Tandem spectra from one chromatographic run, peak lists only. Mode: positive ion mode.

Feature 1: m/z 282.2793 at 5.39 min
282.2769	100
277.1240	6
264.2645	10
253.2628	8
252.2698	9
246.9721	7
246.0622	6
244.9346	7
220.9890	7
194.9833	5
165.1307	6
161.1226	6
139.0939	7
115.0761	7
111.1190	14
109.1035	9
83.0904	6
81.0725	7

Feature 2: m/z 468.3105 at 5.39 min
468.3069	100
454.9349	6
450.2993	10
437.2050	6
427.0206	7
424.3368	5
388.1092	6
367.2667	8
329.2477	6
274.9504	6
245.0399	5
203.1808	7
185.0761	13
184.0735	45
173.0159	6
155.0153	5
110.0736	6
104.1078	39

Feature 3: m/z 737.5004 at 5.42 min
737.4988	100
734.4250	2
718.8910	2
689.1687	2
671.8303	3
634.8077	2
622.0274	2
515.5956	2
485.2427	2
468.8560	2
453.1171	2
348.2234	2
342.1335	2
334.3142	2
184.0503	2
175.1331	2
156.1062	2
152.0576	2

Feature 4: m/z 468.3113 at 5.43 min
468.3099	100
424.2999	9
420.5127	10
411.0709	10
395.1814	11
394.0282	9
375.2606	10
324.7686	9
276.0041	10
214.8841	8
187.1085	11
185.0889	10
184.0726	44
132.0889	12
125.0215	8
122.0660	9
104.1102	36
95.0873	9

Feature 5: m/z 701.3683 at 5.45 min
701.3759	100
664.0328	7
662.4060	6
643.9929	11
642.3671	6
607.0312	6
585.5268	6
539.3142	9
536.3217	7
514.5991	8
374.1908	6
301.1653	8
300.8942	6
191.0234	6
185.0121	6
184.0694	11
133.0658	7
80.9491	7

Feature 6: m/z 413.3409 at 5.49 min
411.3601	9
395.3312	33
393.2911	9
392.9400	8
369.2695	10
359.0447	9
339.2247	9
325.1356	7
324.2949	32
309.1483	10
307.2766	14
306.2770	52
306.2326	13
265.2698	20
264.2684	100
247.2290	9
191.1104	7
177.1230	8

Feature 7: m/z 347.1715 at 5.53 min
347.1751	100
338.1695	8
329.0365	11
311.0582	12
311.0101	8
237.0613	8
210.0488	8
200.9992	8
189.0048	15
177.1277	9
155.0329	8
149.0281	11
149.0071	14
147.0270	12
129.0603	10
123.0562	11
119.0178	8
84.9605	8

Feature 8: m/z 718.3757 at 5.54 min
718.3772	100
701.3846	11
665.2193	10
627.9847	11
478.0970	11
470.1891	10
464.7621	10
388.1031	36
370.0955	38
317.0609	12
226.0489	11
184.0740	80
183.0076	10
181.0667	10
146.0841	19
124.9986	10
103.0418	25
97.0285	9

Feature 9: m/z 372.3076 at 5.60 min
372.3117	100
370.2949	6
349.1418	7
349.0080	9
348.0058	4
344.1452	5
338.9960	8
316.9399	4
314.2401	5
313.2403	10
251.9306	5
247.9346	6
167.9354	5
144.0989	8
106.0692	4
85.1038	5
85.0297	33
84.0806	5

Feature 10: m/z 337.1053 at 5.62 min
337.1040	100
335.1913	20
335.1475	5
335.1163	2
333.1280	2
317.1800	3
303.1527	2
271.1081	2
263.1076	2
262.1075	4
261.1035	5
223.0659	2
196.2142	2
183.0401	2
180.9608	2
137.1020	2
121.1047	2
105.0565	2

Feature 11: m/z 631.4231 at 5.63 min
631.4263	34
428.1929	4
354.1983	14
353.1978	100
347.1729	4
342.2284	5
337.1154	5
336.2004	7
335.1890	53
335.1581	7
318.1809	4
317.1831	18
300.9874	5
262.0953	6
261.1024	11
243.1240	4
243.0881	4
180.0757	5

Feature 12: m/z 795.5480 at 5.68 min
795.5449	100
793.9933	2
791.9430	2
791.0229	2
746.9177	2
737.1428	2
690.9420	2
651.0932	2
605.1348	2
566.3428	2
473.2032	2
399.0155	2
294.9172	2
276.1406	2
249.1382	2
184.0748	5
177.0375	2
164.0040	2

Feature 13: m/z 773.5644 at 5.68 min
770.6035	9
769.5436	6
768.0045	6
709.2656	6
680.2802	7
566.0821	6
427.4674	8
345.0654	6
339.2832	6
325.9174	7
291.2161	7
233.1786	6
184.0744	100
176.1389	12
175.1352	65
127.0371	5
117.0919	14
115.0765	6

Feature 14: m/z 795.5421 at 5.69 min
795.5443	100
792.4197	2
791.5689	4
783.0305	2
736.9570	2
729.9318	3
729.8732	2
637.3358	2
617.4496	2
495.1894	2
471.0784	4
456.8063	2
381.2364	2
381.1469	2
258.9741	2
184.0723	13
121.0997	2
117.9985	2

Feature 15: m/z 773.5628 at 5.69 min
743.9327	5
740.6785	5
566.4070	5
460.8010	5
349.2549	5
321.2143	5
316.0602	6
291.2195	16
233.1765	6
191.1237	5
184.0731	100
175.1370	20
157.1180	5
125.0005	5
118.0972	9
117.0913	26
104.1003	9
86.0965	5

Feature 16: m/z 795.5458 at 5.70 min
795.5450	100
793.6317	2
792.5791	2
791.6273	2
791.5795	2
788.0840	2
770.5773	2
732.9241	2
729.9209	3
705.1744	4
527.5407	2
415.8034	2
309.1773	2
264.2757	3
249.1254	2
233.1642	2
184.0727	2
125.0021	3

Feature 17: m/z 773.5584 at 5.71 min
690.7451	9
667.1068	10
633.5968	8
615.4554	10
441.2874	9
434.0176	11
383.2611	13
370.1362	8
339.2212	9
302.3304	8
258.1653	10
184.0717	100
184.0411	8
175.1319	21
171.7962	11
146.9751	8
117.0900	25
104.1041	8

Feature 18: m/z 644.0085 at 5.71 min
644.0049	100
642.3589	11
639.3369	7
578.2616	10
539.2906	7
526.2892	8
497.0148	8
495.4625	8
495.2460	7
465.2375	7
385.2888	10
353.1976	9
337.1062	7
333.6815	9
265.0084	7
164.9954	8
136.9192	7
135.0484	8

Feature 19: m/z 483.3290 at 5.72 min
483.3279	61
465.3195	7
464.3257	8
464.2608	8
400.2221	5
394.9914	5
350.1154	6
339.2865	31
313.2745	5
299.2593	6
258.1107	13
225.1645	5
185.0777	8
184.0735	100
125.0005	18
110.0724	5
104.1070	46
86.1034	7

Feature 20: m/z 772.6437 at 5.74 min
746.8918	5
650.2344	5
646.4985	8
641.4510	5
572.3702	7
496.5717	5
485.2443	5
471.7632	6
465.3353	5
437.0161	5
386.8486	5
350.0996	6
339.3060	5
272.0624	6
206.0204	5
184.0743	100
175.1340	12
151.0876	5

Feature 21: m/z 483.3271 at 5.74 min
483.3284	34
481.7944	3
480.4328	4
465.3109	7
461.2601	5
432.0934	5
407.8140	5
361.2154	4
341.3138	6
340.2963	7
339.2900	14
299.2625	4
249.8527	4
185.0772	3
184.0729	100
125.0011	7
104.1073	32
86.0957	4

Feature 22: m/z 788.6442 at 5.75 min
745.2018	4
684.6119	3
649.7443	4
543.0477	4
498.2478	3
483.7813	4
393.9443	4
377.1919	5
361.6698	4
313.2697	4
288.2156	4
186.0770	5
185.0748	4
184.0734	100
167.0671	4
125.0032	12
117.0895	4
86.0870	6

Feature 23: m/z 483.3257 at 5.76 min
483.3276	26
405.2377	3
399.0072	3
341.3015	5
340.2869	3
339.2955	12
331.7654	3
313.2718	4
300.2650	3
267.2669	4
226.2275	3
185.0759	9
184.0740	100
177.0085	3
135.1158	3
125.0002	8
104.1061	28
81.0712	3

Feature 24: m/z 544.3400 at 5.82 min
544.3345	51
542.3213	100
484.2755	8
484.2425	10
483.2437	28
338.2981	6
337.2762	9
300.2393	6
263.0780	6
228.9734	7
220.0139	6
199.0427	7
185.0896	10
184.0731	48
146.9810	13
124.9983	11
104.1074	42
86.1049	8

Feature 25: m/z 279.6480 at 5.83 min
274.9908	24
257.1437	26
257.1143	35
248.2096	36
240.1058	32
237.9057	26
220.9292	25
213.9275	27
203.0983	28
184.0752	100
184.0219	26
172.9523	25
163.0793	26
136.9299	48
133.1051	25
125.0963	33
112.9909	50
104.1061	24

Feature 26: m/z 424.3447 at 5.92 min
424.3389	100
422.2406	48
411.2155	14
408.3005	10
407.3327	10
406.2116	10
375.2249	9
369.6504	10
359.6755	9
339.2314	11
337.2082	15
321.1409	13
300.2253	10
252.2692	11
238.0564	10
164.0802	9
139.0466	11
85.0294	27

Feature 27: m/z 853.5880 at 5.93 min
853.5815	100
849.6730	3
849.6473	3
829.9613	3
767.4096	4
760.4976	3
726.7913	3
715.3834	3
641.1129	4
592.5674	3
556.5457	3
544.9324	3
459.2000	2
399.2651	3
261.1575	3
243.0071	3
142.9343	2
112.9998	3

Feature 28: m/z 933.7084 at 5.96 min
637.4633	10
636.4603	34
635.4570	100
373.2265	9
357.2216	4
356.2189	18
355.2153	92
343.2207	6
338.2093	8
337.2052	45
319.1931	9
261.0999	8
243.0896	5

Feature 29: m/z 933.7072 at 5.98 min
637.4644	9
636.4600	39
635.4558	100
373.2278	8
357.2174	4
356.2205	17
355.2152	94
343.2211	6
338.2110	7
337.2056	43
320.1945	3
319.1933	8
261.1006	8
243.0908	7

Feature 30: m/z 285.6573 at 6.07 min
276.8636	65
276.1593	27
216.9808	52
215.9937	23
210.9698	100
198.9622	24
184.0679	26
171.0155	28
167.0230	34
154.9410	72
147.1186	34
139.0300	23
131.0031	29
125.0008	31
118.9180	67
112.9930	70
104.1078	52
76.0380	24

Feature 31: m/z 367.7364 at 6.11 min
365.1359	17
313.2263	20
303.1432	42
298.1748	19
297.1607	48
295.1982	17
293.1573	37
286.1572	51
277.1549	84
276.1594	28
275.1529	85
216.9780	22
210.9778	19
184.0720	100
167.0296	24
136.9243	18
130.9971	16
104.1054	32

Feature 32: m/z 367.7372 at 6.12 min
352.3370	24
321.1630	32
303.1425	22
297.1676	41
293.1124	27
286.1604	34
277.8518	18
277.1534	91
276.9117	19
276.1500	21
275.1512	100
274.3317	20
268.3358	19
184.0698	26
154.9445	21
123.0455	18
104.1066	63
85.0335	27

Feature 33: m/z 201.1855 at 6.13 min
201.1837	100
190.1205	5
189.9547	5
155.9775	8
145.1219	4
141.9871	5
139.1115	4
133.9644	4
132.1013	4
117.9543	4
117.0879	4
103.0764	21
97.9923	4
97.1046	8
89.0618	11
87.0813	4
83.0864	4
83.0202	5

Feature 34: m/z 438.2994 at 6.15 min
438.2949	100
436.7106	6
429.8763	5
421.2820	7
420.3076	7
395.2455	8
364.2644	11
339.2263	6
339.1058	5
321.2305	6
284.2949	13
267.2946	8
266.2812	66
247.0858	6
155.0087	8
145.0940	5
142.0280	5
83.0860	5

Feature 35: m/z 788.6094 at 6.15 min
788.6175	27
684.7690	2
637.9133	2
185.0770	5
184.0733	100
184.0221	3
125.0013	2
104.1066	3
86.0967	3

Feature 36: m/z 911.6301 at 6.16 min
911.6368	100
909.5369	13
908.6610	10
884.7238	9
653.5468	17
595.2986	11
518.3016	12
459.2546	19
426.2856	11
345.1469	8
339.3039	9
331.2809	8
283.0150	34
236.2389	11
134.9921	8
119.0421	10
105.1105	12
104.1095	16

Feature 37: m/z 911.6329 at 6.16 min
911.6339	100
909.5617	11
756.1497	4
671.9695	5
657.5450	9
604.6544	4
573.9862	4
490.3540	4
467.9672	4
283.0192	10
223.0021	4
202.0917	5
184.0755	7
177.1035	5
176.9925	5
136.9217	5
104.1075	7
104.0722	4

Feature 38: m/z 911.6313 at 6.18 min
911.6220	100
909.5384	11
907.6870	8
698.6599	8
650.4846	8
631.5873	8
622.0132	8
518.3232	9
479.2581	8
471.9284	8
454.2447	8
410.1176	8
312.2541	9
283.0189	9
282.9937	8
207.0092	11
206.9028	8
104.1100	12

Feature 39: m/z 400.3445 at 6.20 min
400.3413	100
398.3295	10
383.2011	11
380.7948	9
378.0108	8
377.0062	7
361.0579	11
343.6594	8
341.2782	15
337.1835	8
298.2704	7
295.0576	8
283.2640	16
264.2749	7
209.9828	7
136.9327	9
119.0871	7
85.0285	42

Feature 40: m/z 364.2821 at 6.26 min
364.2800	100
359.2449	6
357.2336	4
348.1254	3
325.2307	3
312.3382	3
305.8810	4
271.2040	3
247.0935	4
227.1356	4
227.0630	3
185.0482	4
163.0616	3
162.9310	4
150.0305	4
115.0565	3
105.1113	3
86.0955	5

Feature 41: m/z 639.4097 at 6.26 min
639.4088	100
637.4274	3
547.2162	3
515.1636	3
450.7571	5
417.9383	4
365.0269	4
355.1046	3
341.2949	4
337.1021	7
320.9862	3
306.2901	3
254.1431	4
210.9641	3
209.0278	3
200.0213	3
188.0851	3
104.1058	3

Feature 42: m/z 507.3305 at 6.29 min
507.3303	100
505.2588	2
467.2680	3
460.2241	3
367.2919	4
365.3003	4
337.2777	5
313.2715	2
302.1492	3
221.1378	2
219.1100	3
201.1658	3
186.0831	2
184.0728	16
124.9989	2
121.0938	3
104.1084	2
86.0890	2

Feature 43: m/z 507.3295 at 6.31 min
507.3283	100
505.2601	5
504.3586	4
466.3854	4
421.2179	4
366.3023	4
365.3027	8
354.1753	4
348.7441	4
340.2257	5
337.2698	7
334.3160	5
301.9736	4
238.0401	4
237.1883	4
184.0742	22
184.0441	4
104.1086	16

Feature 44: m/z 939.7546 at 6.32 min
641.4933	9
640.4897	40
639.4873	100
376.2471	5
375.2422	21
358.2365	7
357.2310	47
345.2377	12
340.2250	9
339.2202	44
321.2107	10

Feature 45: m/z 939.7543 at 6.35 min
644.0176	2
643.5038	2
642.4874	2
641.4958	10
640.4932	37
639.4869	100
638.3870	2
637.4652	2
376.2473	4
375.2433	30
358.2359	11
357.2304	43
345.2357	7
340.2251	6
339.2221	40
323.2605	4
322.2143	3
321.2079	4

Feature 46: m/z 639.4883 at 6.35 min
639.4910	94
474.2906	4
377.2360	5
376.2487	11
375.2422	52
375.1787	4
363.2499	5
359.2330	6
358.2367	25
357.2310	100
357.1661	5
340.2243	12
339.2210	97
338.1004	9
337.1119	14
322.2050	4
321.2120	29
321.1780	4

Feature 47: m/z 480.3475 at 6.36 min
480.3445	100
421.2916	15
359.2117	9
345.2435	11
342.3094	9
341.3071	69
340.2902	9
339.2867	25
331.9331	9
318.2396	11
308.2970	9
241.1034	12
185.0750	10
184.0734	28
149.0123	13
125.0015	22
109.1042	10
104.1122	13

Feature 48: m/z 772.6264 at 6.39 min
772.6185	34
769.5814	4
563.5476	3
357.2401	2
185.0773	4
184.0732	100
175.0768	2
146.0947	2
124.9991	6

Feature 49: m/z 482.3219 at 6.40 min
480.3422	65
479.3824	7
464.3159	9
462.3066	8
443.3030	7
354.7479	11
343.3431	8
342.3093	30
341.3029	100
340.2938	10
339.2885	32
339.2395	7
310.3112	11
308.2603	7
216.0593	12
184.0758	19
117.0890	9
104.1064	10

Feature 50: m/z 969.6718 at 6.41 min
969.6857	100
882.8582	8
804.1065	12
763.9147	8
741.1009	9
538.6237	12
506.9923	9
481.0781	9
415.1180	8
329.9953	9
314.0883	9
307.0211	9
290.0924	9
260.1610	11
217.0564	8
214.1597	8
200.1423	11
86.0990	8

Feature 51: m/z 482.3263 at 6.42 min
480.3480	58
480.3080	25
480.2453	6
465.3836	6
419.2588	8
343.3274	6
342.3101	34
341.3044	100
339.2912	15
313.2703	13
240.1038	6
216.0663	7
184.0732	17
175.1311	7
151.0348	6
123.1101	7
113.1356	6
104.1085	31

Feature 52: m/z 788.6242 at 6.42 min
185.0751	5
184.0738	100

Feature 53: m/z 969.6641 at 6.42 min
969.6738	100
965.5615	10
835.4377	8
793.1195	9
791.0029	7
670.3489	11
664.3276	9
625.2769	8
558.2079	8
517.3560	8
504.2761	7
361.0514	8
265.2767	8
264.2676	7
235.2051	7
146.9810	7
128.9532	8
126.0554	7

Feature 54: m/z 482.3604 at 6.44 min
482.3645	57
480.3470	13
479.7812	7
462.3094	9
342.3123	14
341.3082	100
339.2918	19
313.2714	11
256.9838	6
240.0877	10
229.0469	12
184.0725	12
175.1304	8
140.0710	13
124.9984	23
118.0929	6
104.1062	37
88.0375	6

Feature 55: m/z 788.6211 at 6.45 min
788.6201	33
473.1651	2
185.0792	9
184.0737	100
125.0000	5

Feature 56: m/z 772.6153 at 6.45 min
772.6249	48
769.5969	5
710.5314	2
632.5892	3
627.5391	2
185.0768	4
184.0735	100
164.0899	2
124.9989	2

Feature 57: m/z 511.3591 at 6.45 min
511.3566	31
509.3467	4
495.3088	6
493.3804	4
492.3120	4
463.2771	3
425.3041	3
341.3061	5
339.2893	4
327.2894	6
210.9455	3
185.0779	3
184.0728	100
184.0340	3
155.0080	3
142.0252	3
124.9991	4
104.1064	32

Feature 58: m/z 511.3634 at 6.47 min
511.3587	29
503.2208	4
492.3547	5
492.2920	3
488.4198	3
484.2996	3
478.4015	2
341.3038	10
337.2864	4
327.2905	6
263.2570	3
258.1080	5
189.1649	2
184.0743	100
173.0254	3
125.0003	18
104.1085	44
86.0974	4

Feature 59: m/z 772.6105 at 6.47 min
769.6045	2
762.0411	2
533.3414	2
524.3724	2
339.3004	2
185.0750	10
184.0731	100
146.9814	2
135.1195	2
125.0014	4

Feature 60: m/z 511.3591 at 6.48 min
511.3609	26
492.3488	4
369.3507	2
341.3049	8
339.2983	5
337.2697	3
328.2924	5
327.2924	3
258.1115	4
185.0754	5
184.0724	100
173.0187	3
166.0622	2
124.9995	8
123.1184	4
104.1070	35
83.0881	3

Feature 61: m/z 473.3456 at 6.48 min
473.3474	100
435.7443	9
432.0328	11
418.1222	8
373.1831	8
341.3039	8
339.2294	8
326.6707	9
316.0254	8
283.0896	8
243.0513	8
233.1774	9
222.0601	8
196.1366	7
177.0628	8
136.0494	8
133.0904	11
86.0981	16

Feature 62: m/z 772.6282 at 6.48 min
772.6239	33
770.6334	3
769.5836	9
768.5837	4
741.7810	2
710.5187	4
700.4321	2
667.0041	2
632.5729	3
471.0116	2
456.7136	2
431.6864	3
381.3148	2
185.0779	11
184.0735	100
126.0841	2
124.9934	4
86.0983	6

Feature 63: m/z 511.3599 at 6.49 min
511.3574	21
508.2686	3
493.3446	2
492.3449	10
491.3631	2
373.0273	2
341.3098	5
339.2411	3
337.2764	3
328.3071	3
327.2911	2
258.1158	4
185.0771	4
184.0733	100
125.0024	3
105.1083	5
104.1066	31

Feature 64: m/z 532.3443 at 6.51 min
532.3404	100
530.3758	8
530.1730	8
473.2581	43
460.4695	11
393.7896	8
389.7771	10
363.2821	11
339.2262	14
199.1825	11
189.0906	10
184.0677	10
179.0753	11
164.0118	11
142.0318	13
140.0682	9
134.9859	9
104.1063	25

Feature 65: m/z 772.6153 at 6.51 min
772.6211	30
770.6081	4
769.6247	3
769.5915	2
768.6029	3
709.5209	2
508.3765	2
185.0775	7
184.0737	100
124.9986	5

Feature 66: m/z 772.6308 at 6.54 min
772.6215	73
770.5921	6
770.3262	3
769.5977	6
769.5591	6
769.3078	4
768.5692	5
631.5770	3
593.2719	5
563.5341	2
185.0768	8
184.0735	100
140.9127	2
124.9985	2
87.0423	2

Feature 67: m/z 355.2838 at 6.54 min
355.2792	100
353.3558	6
353.2642	10
345.1476	7
331.3004	20
331.2656	16
329.2071	7
319.0702	11
314.0275	7
313.2902	17
310.3384	7
297.1723	8
270.3258	8
202.9587	7
184.0780	8
143.0021	5
85.0668	7
77.0041	8

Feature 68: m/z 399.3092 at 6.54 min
399.3078	100
395.9664	5
393.9554	4
379.7739	17
358.0010	6
357.2407	5
340.0743	7
316.9737	5
313.2053	6
264.2665	7
244.0085	5
239.8879	5
173.0054	5
162.1344	4
127.0992	5
109.1033	5
97.1014	5
85.0254	5

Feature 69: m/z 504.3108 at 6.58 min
504.3106	100
490.3153	8
462.2693	22
461.2622	53
445.2657	10
443.2580	7
396.1600	6
388.6802	7
381.3062	8
343.3206	13
341.3095	21
263.2661	9
201.0178	10
195.0028	23
179.1872	7
176.9941	9
120.9659	12
86.0997	9

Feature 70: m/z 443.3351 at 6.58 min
443.3351	100
441.0118	4
384.2548	4
383.2516	5
382.3424	5
382.0779	6
356.3111	5
338.3051	4
325.2711	5
299.0750	5
294.1978	7
284.1498	4
275.2424	6
273.1010	6
268.1088	5
201.1615	5
167.0702	4
86.0980	5

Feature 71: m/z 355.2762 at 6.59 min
332.3135	76
331.3058	81
318.1052	57
312.1033	89
309.2926	54
294.8873	51
282.8914	100
263.2382	49
231.1728	49
217.0128	49
209.8676	73
204.1716	54
172.0957	89
163.1171	70
117.0709	62
83.0863	78

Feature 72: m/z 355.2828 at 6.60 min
355.2805	100
338.3381	4
331.3087	7
315.1236	4
313.2664	6
268.2391	7
247.2573	4
232.0566	4
230.1490	3
218.9240	5
198.9895	4
175.1280	5
149.0231	5
139.0786	5
135.1189	7
121.1019	5
120.0699	3
105.0699	5

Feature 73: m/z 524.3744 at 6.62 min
524.3712	48
522.3546	22
504.3383	5
474.0424	6
465.2649	6
425.8194	6
421.2676	5
342.3080	9
341.3045	33
340.1594	5
339.2827	11
338.2005	6
186.0721	7
185.0823	9
184.0744	100
117.0950	7
104.1087	8
88.0416	16

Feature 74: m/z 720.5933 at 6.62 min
720.5937	31
694.9655	2
610.7828	2
556.5669	2
532.3378	2
425.2660	2
415.0936	2
307.2769	2
306.2828	4
305.2417	2
260.1116	2
186.0793	3
185.0755	6
184.0741	100
125.0006	6
99.9873	2

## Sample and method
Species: Homo sapiens
MS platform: impact
Time: day 12
Method: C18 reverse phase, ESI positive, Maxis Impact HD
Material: feces
Extract: ethanol-water (9:1)
Clinical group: healthy
Title: Malawi Legume Study
